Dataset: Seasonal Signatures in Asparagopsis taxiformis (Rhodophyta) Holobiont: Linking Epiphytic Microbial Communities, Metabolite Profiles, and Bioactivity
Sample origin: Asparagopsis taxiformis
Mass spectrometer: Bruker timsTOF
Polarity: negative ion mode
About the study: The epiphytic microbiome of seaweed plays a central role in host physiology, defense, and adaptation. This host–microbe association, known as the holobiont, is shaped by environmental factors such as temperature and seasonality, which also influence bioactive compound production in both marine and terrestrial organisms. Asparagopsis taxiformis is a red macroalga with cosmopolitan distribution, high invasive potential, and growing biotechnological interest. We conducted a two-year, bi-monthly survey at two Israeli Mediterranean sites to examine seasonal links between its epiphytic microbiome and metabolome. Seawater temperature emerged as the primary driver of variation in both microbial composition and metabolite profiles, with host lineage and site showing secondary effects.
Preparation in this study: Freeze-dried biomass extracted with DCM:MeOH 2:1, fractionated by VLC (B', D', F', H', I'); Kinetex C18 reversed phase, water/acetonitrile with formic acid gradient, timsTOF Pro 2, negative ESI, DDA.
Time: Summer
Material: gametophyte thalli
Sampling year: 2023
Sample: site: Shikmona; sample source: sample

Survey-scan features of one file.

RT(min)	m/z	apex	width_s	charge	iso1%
6.51	669.3164	6.7e3	5	-	-
6.53	185.1547	5.5e3	6	-	-
6.55	257.1550	5.0e3	6	-	-
6.56	662.6153	6.3e3	6	-	-
6.56	664.6133	5.3e3	6	-	-
6.64	445.1867	7.4e4	6	1	27
6.64	265.1085	1.3e4	6	1	22
6.64	145.0505	8.3e3	6	-	-
6.64	771.3383	7.3e3	6	-	-
6.64	425.1579	6.1e3	6	-	-
6.66	297.1530	3.6e4	8	1	17
6.68	265.1480	7.4e4	7	1	13
6.75	291.1994	8.5e3	10	-	-
6.79	269.2124	1.5e4	9	1	20
6.81	211.1339	4.9e3	7	-	-
6.81	767.4068	4.6e3	6	-	-
6.87	594.9639	5.0e3	6	-	-
6.89	333.2072	4.7e3	7	-	-
6.91	311.1690	1.0e5	8	1	22
6.91	351.1611	6.7e3	10	-	-
6.93	293.2128	2.7e4	7	1	18
6.93	433.2597	6.4e3	7	-	-
6.95	351.2214	6.9e3	7	-	-
6.97	309.1746	3.0e4	6	1	15
6.99	445.1988	5.8e3	5	-	-
6.99	385.1786	5.0e3	6	-	-
7.01	317.2125	1.0e4	16	1	28
7.01	241.9477	5.5e3	6	-	-
7.03	199.1705	6.5e4	7	1	14
7.03	297.2440	1.9e4	14	1	23
7.03	344.8282	7.4e3	8	-	-
7.07	555.2847	5.7e4	9	1	26
7.07	577.2670	5.8e3	9	-	-
7.09	353.2008	1.8e4	6	1	16
7.09	659.3654	4.9e3	6	-	-
7.12	591.3389	9.3e3	6	1	32
7.12	470.7248	6.1e3	9	-	-
7.12	239.2020	5.7e3	5	-	-
7.16	325.1846	1.2e5	9	1	21
7.16	365.1753	6.5e3	7	-	-
